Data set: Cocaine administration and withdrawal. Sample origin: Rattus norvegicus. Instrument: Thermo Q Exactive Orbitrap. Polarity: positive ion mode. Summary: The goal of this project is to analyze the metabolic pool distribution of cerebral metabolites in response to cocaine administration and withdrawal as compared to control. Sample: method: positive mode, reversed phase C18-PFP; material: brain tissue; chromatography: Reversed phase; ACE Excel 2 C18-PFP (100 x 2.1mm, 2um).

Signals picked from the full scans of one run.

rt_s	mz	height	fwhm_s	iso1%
169	488.3	2.8e4	5	-
169	785.3	2.7e4	4	-
170	808.2	7.7e4	5	-
170	797.2	5.1e4	5	42
170	532.5	4.0e4	7	-
170	770.0	3.9e4	4	-
170	768.7	3.4e4	2	-
170	637.6	3.3e4	6	-
170	853.2	3.0e4	4	-
170	447.2	2.7e4	4	-
170	860.5	1.2e5	2	-
170	717.5	9.9e4	3	24
170	594.8	8.8e4	3	38
170	861.2	7.9e4	2	-
170	846.1	7.7e4	2	-
170	399.3	5.9e4	2	21
170	806.0	5.4e4	4	-
170	622.0	5.2e4	3	51
170	476.0	5.0e4	2	-
170	538.4	4.6e4	4	-
170	868.1	4.3e4	3	-
170	830.2	3.3e4	5	-
170	573.2	3.0e4	7	-
171	651.4	7.9e4	5	-
171	508.3	7.3e4	2	-
171	829.7	6.7e4	3	-
171	890.5	5.8e4	2	-
171	742.1	3.4e4	5	-
171	437.7	3.1e4	3	-
171	749.6	4.2e4	2	-
171	851.9	3.7e4	4	-
171	997.3	3.7e4	4	-
171	456.8	3.6e4	4	-
171	521.3	3.5e4	3	-
171	615.8	3.3e4	1	-
171	747.6	3.0e4	2	-
171	659.0	2.9e4	3	-
171	944.9	2.8e4	3	-
171	546.9	9.5e4	4	36
171	636.5	4.5e4	4	-
171	601.0	3.3e4	6	-
171	746.6	3.0e4	2	-
171	591.8	2.9e4	3	-
171	842.8	2.9e4	3	-
172	646.7	1.0e5	2	-
172	605.8	9.0e4	2	-
172	500.6	8.8e4	3	-
172	760.4	8.5e4	3	-
172	888.3	7.7e4	3	-
172	314.3	7.5e4	2	-
172	445.2	6.3e4	3	39
172	697.9	5.2e4	3	-
172	561.5	4.6e4	2	-
172	809.6	4.2e4	2	-
172	722.7	4.0e4	5	-
172	520.4	3.6e4	2	-
172	677.9	3.2e4	4	-
172	718.7	2.9e4	3	-
172	847.5	2.9e4	2	-
172	859.6	2.8e4	6	-
172	529.2	1.1e5	3	12
172	509.0	5.7e4	3	-
172	617.5	5.2e4	2	-
172	821.8	5.0e4	4	-
172	773.3	4.4e4	2	47
172	677.2	4.2e4	9	-
172	835.7	4.1e4	6	-
172	684.1	4.0e4	3	-
172	896.7	3.6e4	1	-
172	534.7	3.6e4	3	-
172	758.6	3.3e4	2	-
172	559.8	3.1e4	2	-
172	720.7	3.0e4	3	-
172	796.3	2.8e4	2	-
172	612.1	2.8e4	4	-
172	515.9	2.7e4	2	-
173	654.4	1.1e5	4	-
173	645.7	1.1e5	3	-
173	834.0	7.2e4	4	-
173	824.0	6.9e4	4	50
173	373.1	5.8e4	4	-
173	712.7	4.8e4	2	-
173	852.4	4.8e4	2	-
173	613.1	4.7e4	3	-
173	691.4	4.2e4	9	-
173	853.9	3.9e4	6	-
173	708.3	3.6e4	4	-
173	803.0	2.7e4	3	-
173	535.0	2.6e4	4	-
173	755.6	9.0e4	4	34
173	768.3	8.5e4	2	-
173	694.2	6.9e4	2	61
173	596.9	6.1e4	4	-
173	894.2	4.4e4	4	84
173	713.8	3.9e4	6	-
173	822.4	6.8e4	5	-
173	898.6	5.6e4	3	-
173	687.3	5.4e4	7	-
173	925.3	5.3e4	4	-
173	829.2	4.3e4	8	-
173	937.9	4.3e4	3	-
173	979.8	4.3e4	6	-
173	935.1	4.0e4	3	-
173	921.9	3.7e4	1	-
173	611.1	2.6e4	5	-
174	807.3	1.0e5	2	-
174	540.7	9.7e4	2	29
174	490.7	9.4e4	2	-
174	918.8	8.0e4	2	85
174	893.6	6.9e4	2	-
174	859.0	6.6e4	4	-
174	545.4	6.1e4	2	-
174	854.8	5.7e4	2	-
174	727.7	5.5e4	4	-
174	277.5	5.5e4	1	-
174	487.9	5.4e4	2	-
174	376.2	5.3e4	2	-
174	842.5	4.8e4	2	-
174	411.7	4.6e4	2	-
174	834.8	4.5e4	5	-
174	884.5	4.5e4	6	-
174	303.8	4.2e4	3	-
174	882.4	4.0e4	4	-
174	632.0	3.7e4	6	-
174	936.8	3.7e4	5	-
174	958.9	2.8e4	4	-
174	440.9	1.0e5	2	-
174	441.9	9.3e4	2	-
174	375.2	9.1e4	3	-
174	750.2	7.4e4	3	-
174	997.9	6.9e4	3	-
174	954.5	6.0e4	2	-
174	951.1	5.7e4	2	-
174	864.9	5.3e4	5	-
174	831.2	5.1e4	3	-
174	828.2	5.1e4	3	-
174	453.9	5.0e4	2	-
174	856.8	4.9e4	5	-
174	969.1	4.2e4	4	-
174	983.8	3.9e4	2	-
174	966.0	3.6e4	3	-
174	275.6	3.4e4	2	-
174	277.0	3.2e4	2	-
174	802.0	2.9e4	4	-
174	777.9	2.9e4	4	-
174	700.5	2.7e4	4	-
174	306.0	2.7e4	2	-
175	749.7	9.6e4	2	29
175	727.1	9.1e4	2	-
175	665.7	8.7e4	2	-
175	688.0	5.9e4	5	-
175	849.8	5.5e4	3	-
175	693.6	5.4e4	6	-
175	881.8	4.9e4	3	-
175	891.4	4.6e4	3	-
175	933.8	4.4e4	5	-
175	864.3	4.2e4	6	-
175	885.1	4.1e4	4	-
175	772.5	3.7e4	2	-
175	946.6	3.6e4	6	-
175	940.2	3.6e4	4	-
175	827.2	3.5e4	6	-
175	300.2	3.5e4	2	-
175	903.2	3.4e4	4	-
175	978.0	3.3e4	8	-
175	980.8	3.3e4	2	-
175	996.9	3.1e4	5	-
175	943.8	2.9e4	4	-
175	953.7	2.6e4	4	-
175	513.8	1.1e5	2	-
175	855.3	1.0e5	2	-
175	883.0	8.7e4	3	-
175	865.3	6.2e4	4	-
175	690.3	5.7e4	4	-
175	212.9	5.6e4	2	-
175	753.3	5.1e4	3	-
175	779.3	5.0e4	3	-
175	529.5	4.8e4	3	-
175	716.1	4.5e4	8	-
175	899.1	4.2e4	4	-
175	783.1	3.9e4	4	-
175	965.0	3.7e4	4	-
175	849.3	3.6e4	6	-
175	738.8	3.4e4	5	-
175	567.8	3.3e4	5	-
175	707.8	3.2e4	4	-
175	912.5	2.8e4	9	-
175	748.0	1.1e5	3	57
175	704.3	1.0e5	3	69
175	641.5	9.5e4	4	-
175	879.5	8.5e4	2	45
175	142.2	8.1e4	2	-
175	924.0	7.6e4	4	-
175	862.9	5.7e4	6	-
175	894.5	4.5e4	5	-
175	976.2	4.2e4	4	-
175	502.3	4.0e4	3	-
175	82.9	4.0e4	8	-
175	791.5	4.0e4	4	-
175	714.9	3.9e4	7	-
